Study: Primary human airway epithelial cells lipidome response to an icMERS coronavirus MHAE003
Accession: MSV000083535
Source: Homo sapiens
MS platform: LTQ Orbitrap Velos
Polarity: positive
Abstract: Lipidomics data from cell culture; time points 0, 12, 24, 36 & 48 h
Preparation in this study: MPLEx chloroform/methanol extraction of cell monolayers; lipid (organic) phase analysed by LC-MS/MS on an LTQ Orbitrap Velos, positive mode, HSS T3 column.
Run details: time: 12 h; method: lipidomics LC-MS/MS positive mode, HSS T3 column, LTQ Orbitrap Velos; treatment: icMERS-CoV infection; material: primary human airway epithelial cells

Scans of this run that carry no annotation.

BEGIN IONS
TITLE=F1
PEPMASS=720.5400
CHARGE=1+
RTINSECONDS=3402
95.0855 4
184.0733 100
185.0768 18
186.0775 5
578.5208 4
579.5250 33
END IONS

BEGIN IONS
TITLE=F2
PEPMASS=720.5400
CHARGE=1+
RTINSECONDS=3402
184.1557 16
185.1029 3
577.7173 12
578.7756 48
579.7106 100
580.4021 3
END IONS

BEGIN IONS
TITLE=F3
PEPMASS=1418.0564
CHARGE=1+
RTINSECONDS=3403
364.4084 9
559.8007 6
577.6909 100
700.7255 53
701.6631 3
718.6886 80
941.1470 11
END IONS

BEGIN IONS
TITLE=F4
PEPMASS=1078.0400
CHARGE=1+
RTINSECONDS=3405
334.2759 20
462.6861 21
474.4055 30
475.4359 21
493.7714 29
501.7861 38
510.9046 21
517.4498 28
538.7925 27
539.8583 31
541.0477 21
574.6898 31
592.8652 75
626.8799 21
693.7394 26
780.1700 20
822.9081 22
895.9628 27
917.0254 24
957.2678 20
966.2333 46
975.9053 19
990.9084 25
1016.1270 23
1018.9086 47
1045.9709 40
1060.1935 100
1061.0061 42
END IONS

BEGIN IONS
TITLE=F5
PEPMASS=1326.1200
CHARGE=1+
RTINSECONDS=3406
539.7872 4
540.7507 5
760.8479 5
786.8223 100
787.8160 41
788.8738 23
END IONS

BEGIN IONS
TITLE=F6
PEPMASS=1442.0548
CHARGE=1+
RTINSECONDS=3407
361.4055 12
364.3910 22
577.6847 100
583.7175 4
601.7046 22
700.5602 6
706.9100 5
718.7130 58
724.6489 82
742.7611 21
786.8033 58
787.8781 23
788.8499 7
941.1169 17
END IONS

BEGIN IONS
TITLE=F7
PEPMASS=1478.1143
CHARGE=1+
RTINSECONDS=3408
611.8242 14
692.8420 11
717.9077 6
718.8841 42
726.9113 12
732.8997 9
734.8771 4
743.3920 6
744.9897 4
746.7369 3
752.8952 6
753.9838 4
760.8588 100
762.9510 3
775.2151 4
786.9724 9
800.9690 6
885.5438 4
1013.3105 4
1118.3802 4
1175.3877 3
1249.6163 4
1274.7218 5
1341.8785 4
1365.6855 24
1369.0734 6
1404.4518 4
1413.5065 5
END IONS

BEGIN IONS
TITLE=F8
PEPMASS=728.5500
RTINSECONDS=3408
184.0732 5
293.3033 3
337.2735 66
338.2769 100
339.2803 57
340.2934 10
341.2951 5
390.2774 10
391.2798 14
392.2825 8
END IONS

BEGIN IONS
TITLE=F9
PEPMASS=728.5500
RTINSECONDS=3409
337.3800 18
338.3943 21
339.3701 8
388.3795 6
389.4676 9
390.4046 84
391.3846 100
392.3883 37
709.7394 30
710.7468 24
END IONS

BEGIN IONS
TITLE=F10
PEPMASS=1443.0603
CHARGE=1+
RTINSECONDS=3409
337.4088 6
390.4118 20
577.7261 100
578.7362 9
579.7882 3
585.6771 5
718.7787 60
719.7658 5
724.7802 3
725.9292 10
726.7913 73
786.9188 6
787.9087 8
966.9832 18
END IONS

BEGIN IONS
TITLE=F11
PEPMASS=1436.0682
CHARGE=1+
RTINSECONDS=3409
577.7242 64
578.7365 100
579.7574 41
718.7468 41
719.7913 57
720.7916 35
END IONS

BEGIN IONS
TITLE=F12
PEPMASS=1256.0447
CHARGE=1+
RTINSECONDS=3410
601.7025 37
618.7982 46
642.7569 30
647.4699 43
652.6451 40
657.6324 42
708.0715 27
712.9200 32
718.7642 28
760.9423 100
786.3226 50
786.9777 81
788.9497 75
798.2198 34
847.9692 34
863.3638 28
979.8629 30
998.8772 42
1032.4491 37
1040.2268 43
1047.3008 29
1126.2690 49
1135.7260 30
1146.3221 34
1178.9990 41
1195.0466 90
1212.8585 52
1239.2096 37
END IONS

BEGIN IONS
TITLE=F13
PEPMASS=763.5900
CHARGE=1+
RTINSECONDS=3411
184.1858 100
185.1507 32
186.1436 19
END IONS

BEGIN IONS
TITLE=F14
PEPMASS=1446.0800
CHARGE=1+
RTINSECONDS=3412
390.3821 23
391.3969 15
577.7086 52
578.7103 100
579.7881 44
585.7634 3
586.8665 3
604.7720 3
718.7804 28
719.7448 58
720.7747 27
726.7380 33
727.7581 51
728.7771 35
788.9594 4
967.0656 7
968.0344 10
969.2083 17
END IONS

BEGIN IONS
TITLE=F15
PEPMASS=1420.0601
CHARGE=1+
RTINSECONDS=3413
363.4458 5
390.3608 4
560.7587 5
561.7710 18
577.7351 84
578.7422 100
579.7152 48
682.8198 5
683.8430 7
700.7704 33
701.8272 34
702.7731 39
703.6542 5
717.4919 4
718.7726 55
719.7440 77
720.8585 39
756.9028 3
787.0112 9
788.9369 4
941.2446 8
942.3495 15
943.1299 11
1279.2256 7
1393.9717 15
1397.4990 3
END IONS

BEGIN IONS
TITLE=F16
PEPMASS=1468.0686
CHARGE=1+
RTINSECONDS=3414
577.7311 75
601.6913 14
603.8717 4
609.7042 6
627.8535 18
700.8350 4
707.7565 5
718.0138 9
718.7858 48
724.7947 6
726.7433 8
742.7565 15
748.7377 4
749.9417 11
750.7821 100
768.7902 15
786.9099 8
787.9390 5
967.1111 19
991.1511 5
END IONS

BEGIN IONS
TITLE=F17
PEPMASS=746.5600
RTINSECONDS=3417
184.1390 13
603.8523 9
604.7976 12
605.7773 100
END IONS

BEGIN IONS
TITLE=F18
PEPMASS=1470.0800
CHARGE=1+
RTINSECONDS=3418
390.3889 18
577.7332 8
578.7262 9
579.7735 4
585.7698 5
603.7281 100
604.6888 5
708.7020 4
719.7223 6
720.7410 4
726.6854 40
744.1344 9
744.7444 52
750.9028 8
751.7726 15
752.7523 12
769.5364 4
786.8556 4
993.0604 9
END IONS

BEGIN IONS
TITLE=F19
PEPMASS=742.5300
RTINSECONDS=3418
164.0082 9
184.0733 100
341.3049 15
601.5179 46
END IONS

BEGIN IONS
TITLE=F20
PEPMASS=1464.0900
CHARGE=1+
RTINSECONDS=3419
577.7560 42
578.7072 77
579.7062 37
603.7043 74
604.7947 100
605.7262 54
718.8029 32
719.7536 38
720.7448 25
744.7735 38
745.7664 74
746.8120 34
END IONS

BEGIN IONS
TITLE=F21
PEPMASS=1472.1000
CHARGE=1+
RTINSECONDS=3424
337.3855 6
338.4191 7
390.4616 11
391.4239 9
392.3332 4
585.9741 5
587.7739 3
603.7124 68
604.7781 100
605.7264 53
726.7357 28
727.7410 47
728.7141 25
744.7021 40
745.8544 71
746.7576 35
786.8663 3
992.9082 7
994.1099 12
995.1014 18
1454.5342 3
END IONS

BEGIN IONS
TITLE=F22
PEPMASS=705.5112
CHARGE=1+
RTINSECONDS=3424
184.1287 100
185.0262 15
439.5212 4
499.4927 4
519.7502 4
551.0110 4
561.6354 4
562.6729 10
563.7708 30
564.7942 19
579.8435 3
585.6625 6
586.7926 3
593.3469 7
607.7291 24
629.7823 4
645.8940 13
647.6917 66
648.7423 10
649.6174 54
669.9291 6
670.8456 5
673.7914 4
686.8833 30
687.8058 48
688.5730 5
END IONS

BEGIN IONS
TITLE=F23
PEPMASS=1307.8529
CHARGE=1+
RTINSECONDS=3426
485.6775 8
690.8709 16
704.5608 8
713.8060 11
769.2386 8
770.9889 10
775.8230 11
786.9213 62
787.8817 23
923.5963 7
944.1710 8
1009.3065 8
1014.9827 7
1016.0531 39
1017.0632 100
1018.4156 7
1055.8624 9
1098.8406 8
1105.0338 8
1108.2550 8
1178.7489 22
1203.2339 29
1221.8647 17
1263.3345 11
1268.4263 13
1272.9171 13
1289.5724 27
1290.3361 23
END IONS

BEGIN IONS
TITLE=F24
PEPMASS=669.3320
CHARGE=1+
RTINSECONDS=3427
295.3549 80
340.1415 27
538.7445 3
613.6840 5
651.0605 20
652.3706 100
END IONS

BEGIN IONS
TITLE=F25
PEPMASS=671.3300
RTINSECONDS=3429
340.2336 5
341.2346 5
342.2134 11
540.7896 3
651.9420 4
652.9352 11
654.3110 100
654.9813 4
END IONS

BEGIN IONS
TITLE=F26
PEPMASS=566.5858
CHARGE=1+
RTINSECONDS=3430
510.6222 4
531.7066 5
547.7933 5
548.8073 71
549.7324 100
END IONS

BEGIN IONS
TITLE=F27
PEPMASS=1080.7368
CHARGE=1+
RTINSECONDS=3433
297.3636 10
558.6493 4
576.7640 37
594.7465 7
640.8011 4
738.9546 4
900.9884 11
919.0223 9
1063.0060 100
END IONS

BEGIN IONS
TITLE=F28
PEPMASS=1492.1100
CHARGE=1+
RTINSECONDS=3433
603.7430 42
604.7203 100
605.7108 87
606.7283 55
607.7277 14
732.7325 10
744.7938 21
745.7690 52
746.8251 72
747.7664 47
748.7485 23
760.8113 10
766.7124 7
786.9199 6
END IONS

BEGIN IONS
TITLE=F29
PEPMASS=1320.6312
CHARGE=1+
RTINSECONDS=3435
281.7171 27
607.6029 29
644.8627 31
670.7208 63
711.0858 74
718.7302 40
735.0216 100
736.8031 56
743.8484 40
836.8462 24
868.0284 41
951.1749 24
966.2296 36
968.1090 25
1028.9050 77
1030.2883 95
1050.2349 40
1055.1663 62
1080.3600 38
1097.0365 55
1170.5931 94
1178.1082 30
1193.7054 44
1212.2740 26
1246.3208 58
1280.0026 72
1289.4705 31
1303.1753 35
END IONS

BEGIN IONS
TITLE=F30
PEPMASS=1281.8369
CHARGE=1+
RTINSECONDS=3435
391.3811 38
505.5710 44
528.6040 43
622.5366 27
676.6405 36
716.7814 44
743.0431 53
770.3883 32
787.9050 30
788.9314 31
809.6875 33
929.1929 34
943.9047 79
957.0831 34
994.8600 33
1016.0973 28
1056.0331 67
1103.0343 33
1117.4012 34
1152.1526 60
1163.2189 100
1222.4821 37
1224.2200 27
1243.6329 31
1250.2429 35
1252.6416 47
1264.7637 89
1271.1084 43
END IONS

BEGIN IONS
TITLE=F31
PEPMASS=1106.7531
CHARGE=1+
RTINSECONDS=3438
334.1003 6
341.1885 6
348.3829 7
397.3331 8
492.2463 8
514.3508 8
589.0826 18
602.8608 15
604.7990 8
629.7327 19
632.4442 6
647.0529 19
764.9453 6
785.5784 7
836.7527 15
850.8260 7
859.8776 6
866.6498 8
882.0258 16
924.4850 14
942.8649 19
994.3687 8
995.1505 14
1007.3083 6
1020.9156 7
1031.0653 13
1089.0859 100
1092.4362 18
END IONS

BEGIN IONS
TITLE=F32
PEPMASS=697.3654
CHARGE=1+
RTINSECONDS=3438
468.6670 10
475.4709 7
524.8284 16
542.9532 8
552.8790 10
566.8823 16
569.9062 10
580.9387 12
583.8148 7
585.7424 7
599.6834 12
622.6262 9
637.0164 14
637.8696 7
638.9609 17
639.9038 19
640.7100 32
641.7748 23
651.8311 9
653.7151 8
654.5668 12
660.9341 8
661.9033 17
662.7629 10
664.7363 9
678.9216 49
679.8765 100
680.7667 15
END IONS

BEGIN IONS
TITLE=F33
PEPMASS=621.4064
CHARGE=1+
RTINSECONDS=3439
397.1568 4
453.2191 39
509.2811 100
565.3442 29
END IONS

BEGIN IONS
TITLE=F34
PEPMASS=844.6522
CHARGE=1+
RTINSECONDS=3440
90.9828 4
101.9831 4
104.1074 28
113.1302 3
184.0734 100
231.8853 4
269.0328 4
281.2500 6
283.2627 5
309.2803 7
337.6595 4
344.7971 4
360.2755 4
369.1139 4
437.1550 4
513.5964 4
528.6766 4
552.4299 4
590.4391 4
659.5927 14
686.2375 4
END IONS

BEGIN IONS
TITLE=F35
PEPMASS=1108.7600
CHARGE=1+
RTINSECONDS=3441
240.1455 19
316.0892 21
426.1138 27
487.5019 27
498.5990 19
506.5174 26
532.4011 24
534.6805 44
548.5090 69
574.3964 57
605.6848 30
806.1455 20
809.0110 24
826.8223 50
836.7185 55
854.0819 45
859.0873 19
867.8229 28
906.9059 26
970.1719 23
997.2352 100
1039.0875 22
1074.0570 62
1076.2653 23
1077.4836 27
1091.1400 60
1091.9539 49
1099.9326 77
END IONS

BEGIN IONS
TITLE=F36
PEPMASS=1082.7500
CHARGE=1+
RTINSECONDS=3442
309.3376 3
480.4758 4
522.4649 3
576.7935 12
577.8473 14
578.7028 11
702.5052 3
851.0699 3
903.1145 7
920.9222 11
970.2144 5
971.2786 4
1023.1301 6
1051.0787 5
1065.0859 100
END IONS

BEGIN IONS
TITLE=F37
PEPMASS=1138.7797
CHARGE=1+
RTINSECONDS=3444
382.3285 27
398.3954 22
413.4205 37
493.5879 23
500.4287 63
510.4686 59
534.4589 85
552.4548 51
570.9022 29
605.6089 38
606.5964 93
607.7120 51
634.7683 31
653.0034 52
738.7129 24
782.9420 26
812.7451 28
872.8699 26
938.9440 31
976.8739 32
1027.1418 46
1047.4727 46
1063.2845 27
1081.0457 36
1103.2255 51
1104.0779 28
1107.1387 21
1121.1205 100
END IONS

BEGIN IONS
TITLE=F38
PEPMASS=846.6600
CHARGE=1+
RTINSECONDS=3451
184.0852 100
659.8994 8
660.7764 9
661.8234 53
787.9138 5
788.8856 4
827.9453 4
828.8997 26
END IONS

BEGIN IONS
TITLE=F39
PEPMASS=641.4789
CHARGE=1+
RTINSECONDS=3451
510.7942 3
524.8508 4
529.6215 7
567.6835 12
581.9316 4
583.4094 12
584.6708 7
585.6316 100
605.9774 7
609.8051 3
622.8827 72
623.7916 97
624.6651 15
END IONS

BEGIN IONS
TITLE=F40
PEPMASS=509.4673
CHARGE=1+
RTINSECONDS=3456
122.1277 3
152.1281 5
154.1805 3
439.3708 5
449.6779 3
450.7219 3
467.6774 3
473.6537 9
477.7609 5
480.6911 13
481.7771 12
490.7130 19
491.6977 100
492.7328 13
END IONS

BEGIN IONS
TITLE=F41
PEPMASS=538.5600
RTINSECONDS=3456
239.2371 14
267.2684 24
272.2950 1
482.3824 1
520.5460 2
538.5552 100
END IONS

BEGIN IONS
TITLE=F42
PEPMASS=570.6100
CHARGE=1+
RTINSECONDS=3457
281.3038 2
296.3317 39
297.3351 50
298.3353 5
299.3145 4
300.3267 5
301.3298 6
312.3268 38
313.3301 48
314.3333 5
533.5854 9
551.5966 65
552.6004 16
570.6098 100
END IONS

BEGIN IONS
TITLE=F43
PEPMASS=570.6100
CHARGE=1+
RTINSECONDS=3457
533.9334 8
551.9177 100
552.8975 14
END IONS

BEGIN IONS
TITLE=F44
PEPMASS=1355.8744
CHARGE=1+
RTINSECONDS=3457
568.8077 5
569.9116 6
666.9252 5
770.9630 11
771.9019 10
786.8881 82
787.8641 100
788.8979 21
991.1643 6
1065.0890 8
1153.2162 4
END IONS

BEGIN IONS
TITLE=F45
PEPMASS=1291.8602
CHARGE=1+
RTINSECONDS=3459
356.2261 25
611.6157 25
613.8007 37
640.8549 23
660.0221 56
663.7683 27
705.8486 53
857.0823 25
860.0505 29
954.6697 23
968.8961 21
1001.2538 100
1002.2765 22
1006.0248 25
1009.1942 32
1051.1769 21
1089.1069 54
1105.1641 22
1118.8746 24
1178.7854 23
1180.4602 25
1183.9865 35
1190.6307 22
1227.9628 30
1233.6899 30
1259.5646 25
1273.2297 23
1274.5145 52
END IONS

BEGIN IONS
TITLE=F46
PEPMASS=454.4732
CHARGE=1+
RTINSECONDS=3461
313.7733 26
319.6649 16
399.3484 54
401.7170 15
407.6503 15
408.6875 35
412.6587 19
419.6938 33
420.6604 29
425.4480 41
426.7634 14
434.6957 18
435.6751 99
437.6506 100
END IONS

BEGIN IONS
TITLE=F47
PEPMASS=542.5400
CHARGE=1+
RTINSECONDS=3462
256.2634 7
257.2667 10
258.2704 4
266.2841 10
267.2877 15
268.2906 7
284.2948 15
285.2984 26
286.3013 12
302.3054 4
303.3092 6
304.3110 3
506.5203 7
523.5260 10
524.5309 100
527.4930 19
END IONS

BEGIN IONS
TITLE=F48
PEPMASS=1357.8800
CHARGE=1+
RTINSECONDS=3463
464.2879 5
585.1511 4
639.0017 4
668.0154 8
718.8361 7
760.9930 4
770.9249 6
773.2249 13
774.8162 100
775.6970 18
787.8167 17
788.9264 15
790.0579 4
806.0444 5
840.4554 7
931.1167 7
967.8118 4
993.0852 8
995.1302 5
1075.9574 4
1128.2500 3
1154.2793 6
1155.1525 17
1234.3541 5
1300.5864 5
1339.5819 4
1340.4946 6
1341.6748 4
END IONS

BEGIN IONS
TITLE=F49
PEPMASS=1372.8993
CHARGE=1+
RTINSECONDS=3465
585.8483 12
612.9360 8
648.1010 5
709.7936 7
743.5872 4
761.9741 8
786.9562 29
787.8606 100
788.8867 83
789.8219 19
806.9856 11
809.1079 7
852.9060 4
944.0425 5
1052.1943 7
1121.2585 6
1143.1333 4
1182.5829 5
1199.7534 7
1215.1344 5
1224.2344 5
1259.2188 4
1289.2457 8
1299.3097 5
1309.2078 8
1314.7062 6
1343.6780 8
1365.1846 6
END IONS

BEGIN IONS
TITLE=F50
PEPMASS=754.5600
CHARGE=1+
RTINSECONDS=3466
363.4001 17
364.3946 31
390.4129 61
391.3880 100
392.3904 58
613.7924 3
735.7994 4
736.7480 43
END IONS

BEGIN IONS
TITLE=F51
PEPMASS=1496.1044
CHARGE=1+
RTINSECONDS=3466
390.4045 27
603.6659 100
611.9043 4
629.7406 55
720.8070 4
721.9231 9
726.7009 15
733.6958 3
744.7185 64
752.7378 64
760.9752 3
770.7495 42
775.8767 7
776.8395 4
993.0676 20
END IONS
